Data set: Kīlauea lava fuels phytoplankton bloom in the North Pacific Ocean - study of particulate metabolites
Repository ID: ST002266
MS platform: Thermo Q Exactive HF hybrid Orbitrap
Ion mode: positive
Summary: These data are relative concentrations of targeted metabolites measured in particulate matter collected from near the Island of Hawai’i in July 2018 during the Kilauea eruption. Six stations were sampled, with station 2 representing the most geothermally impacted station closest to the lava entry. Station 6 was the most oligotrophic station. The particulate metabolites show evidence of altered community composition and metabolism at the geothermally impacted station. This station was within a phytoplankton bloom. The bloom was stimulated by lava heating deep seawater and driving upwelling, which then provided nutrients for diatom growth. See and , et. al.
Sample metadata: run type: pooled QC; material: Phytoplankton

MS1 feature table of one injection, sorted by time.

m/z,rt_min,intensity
632.5839,0.74,2.1e5
295.7828,0.74,2.0e5
353.7414,0.74,2.0e5
640.5373,0.74,1.8e5
630.5868,0.74,1.8e5
152.0325,0.74,1.6e5
762.4453,0.74,1.5e5
411.7001,0.74,1.5e5
518.6631,0.74,1.5e5
211.0802,0.74,6.9e5
278.9009,0.74,6.3e5
398.7522,0.74,6.2e5
396.7552,0.74,4.7e5
124.0871,0.74,4.1e5
394.8183,0.74,4.0e5
458.7078,0.74,3.9e5
424.6802,0.74,3.3e5
514.6695,0.74,3.3e5
192.8453,0.74,3.3e5
516.6665,0.74,3.3e5
94.0059,0.74,3.2e5
454.7138,0.74,3.2e5
114.0777,0.74,2.9e5
346.8884,0.74,2.8e5
502.7041,0.74,2.5e5
338.7780,0.74,2.4e5
214.9426,0.74,2.3e5
289.8334,0.74,2.2e5
574.6252,0.74,2.1e5
600.5524,0.74,2.0e5
442.7482,0.74,2.0e5
302.9167,0.74,1.9e5
268.8721,0.75,6.2e5
256.9841,0.75,4.2e5
310.7599,0.75,4.0e5
166.9163,0.75,3.8e5
252.8369,0.75,3.5e5
333.1292,0.75,3.4e5
400.7492,0.75,3.1e5
396.7367,0.75,2.6e5
398.7338,0.75,2.4e5
174.1125,0.75,2.1e5
238.8531,0.75,2.1e5
294.8851,0.75,2.1e5
311.8171,0.75,1.9e5
194.0594,0.75,1.9e5
103.0508,0.75,1.8e5
452.7770,0.75,1.8e5
154.0361,0.75,1.7e5
115.0757,0.75,1.7e5
512.7331,0.75,1.7e5
196.8754,0.75,1.7e5
147.0474,0.75,7.9e5
134.0813,0.75,7.7e5
224.8762,0.75,7.5e5
336.8595,0.75,5.4e5
180.8944,0.75,5.4e5
158.1037,0.75,3.4e5
396.8154,0.75,3.4e5
187.1078,0.75,3.1e5
139.1428,0.75,3.1e5
149.0631,0.75,3.0e5
93.0219,0.75,2.9e5
338.8568,0.75,2.6e5
279.9010,0.75,2.3e5
130.0864,0.75,2.1e5
446.7423,0.75,2.0e5
255.9873,0.75,1.9e5
328.7493,0.75,1.9e5
562.6601,0.75,1.8e5
185.0921,0.75,1.8e5
210.8558,0.75,1.7e5
454.7741,0.75,1.6e5
129.0912,0.75,1.6e5
191.0737,0.75,1.5e5
272.9616,0.75,1.4e5
347.1450,0.76,6.3e5
260.9356,0.76,3.2e5
444.7452,0.76,3.1e5
270.9644,0.76,3.1e5
99.0557,0.76,2.7e5
321.8459,0.76,2.3e5
330.7464,0.76,2.2e5
384.7894,0.76,2.0e5
162.0074,0.76,1.5e5
296.8824,0.76,1.5e5
142.0097,0.76,1.3e5
96.0029,0.76,1.3e5
397.0197,0.76,7.8e5
209.0842,0.76,4.6e5
291.1051,0.76,4.2e5
118.1229,0.76,3.7e5
175.1078,0.76,3.7e5
215.0162,0.76,3.1e5
454.9783,0.76,2.8e5
386.7865,0.76,2.7e5
270.8693,0.76,2.7e5
231.9708,0.76,2.7e5
370.0527,0.76,2.2e5
284.8498,0.76,1.8e5
245.9587,0.76,1.8e5
319.8488,0.76,1.4e5
281.8978,0.76,1.4e5
287.8965,0.76,1.4e5
268.0793,0.77,5.4e5
127.0730,0.77,3.3e5
348.0705,0.77,3.2e5
262.9327,0.77,2.7e5
167.0737,0.77,2.6e5
99.9803,0.77,2.3e5
229.0428,0.77,2.0e5
160.0369,0.77,4.8e5
122.5474,0.77,3.7e5
247.9485,0.77,2.0e5
183.0365,0.77,1.6e5
193.0627,0.77,1.2e5
204.9571,0.77,1.1e5
289.1395,0.78,6.8e5
173.9161,0.78,3.3e5
248.9525,0.78,1.9e5
186.0277,0.78,1.6e5
237.9196,0.78,1.6e5
145.1083,0.78,1.6e5
247.9558,0.78,1.5e5
198.0106,0.78,1.5e5
145.0012,0.78,1.4e5
119.9877,0.78,2.8e5
328.8278,0.78,2.2e5
108.0448,0.78,1.6e5
163.0116,0.78,1.4e5
291.7887,0.78,1.0e5
94.0656,0.79,6.8e5
102.0918,0.79,5.4e5
186.1125,0.79,2.8e5
182.0673,0.79,2.1e5
156.1019,0.79,1.3e5
269.8726,0.79,1.1e5
185.0309,0.79,1.1e5
400.7675,0.79,8.4e4
369.0508,0.79,2.7e5
265.1315,0.79,2.4e5
326.8307,0.79,2.4e5
391.0326,0.79,2.3e5
195.0765,0.79,1.2e5
171.0992,0.79,1.2e5
185.9420,0.79,9.5e4
161.0631,0.80,5.4e5
143.1067,0.80,1.7e5
216.0950,0.80,1.1e5
388.7836,0.80,9.4e4
251.9400,0.81,7.0e5
228.9241,0.81,6.1e5
96.0449,0.81,2.1e5
364.8107,0.81,1.7e5
292.8880,0.81,8.8e4
206.1388,0.81,7.2e5
129.0524,0.81,4.3e5
130.0976,0.81,3.1e5
122.0603,0.81,2.4e5
191.0540,0.81,2.1e5
422.7692,0.81,1.2e5
153.0910,0.81,9.0e4
334.7766,0.81,8.6e4
98.0969,0.81,8.6e4
229.9581,0.82,3.8e5
192.1596,0.82,2.2e5
213.0360,0.82,1.5e5
166.0533,0.82,1.3e5
236.9981,0.82,1.0e5
130.0500,0.82,3.2e5
306.8519,0.82,2.9e5
94.5471,0.83,3.4e5
148.0427,0.83,2.5e5
168.1019,0.83,1.4e5
351.1164,0.83,9.8e4
180.5745,0.83,9.6e4
113.0964,0.83,7.9e4
111.5412,0.83,8.1e4
183.9652,0.84,1.2e5
177.1315,0.84,8.4e4
158.9126,0.84,5.0e4
207.0687,0.84,3.1e5
226.8910,0.84,1.8e5
352.8448,0.84,1.8e5
316.9777,0.84,1.7e5
144.9344,0.84,1.1e5
330.8631,0.84,1.0e5
175.1191,0.84,8.5e4
203.9980,0.84,8.3e4
109.0652,0.84,7.5e4
368.8228,0.84,7.4e4
144.6052,0.84,6.8e4
122.0370,0.84,6.8e4
180.0730,0.85,7.6e5
168.0962,0.85,6.2e5
284.8699,0.85,3.1e5
267.9176,0.85,2.6e5
216.0949,0.85,1.2e5
167.0928,0.85,1.0e5
162.0023,0.85,8.1e4
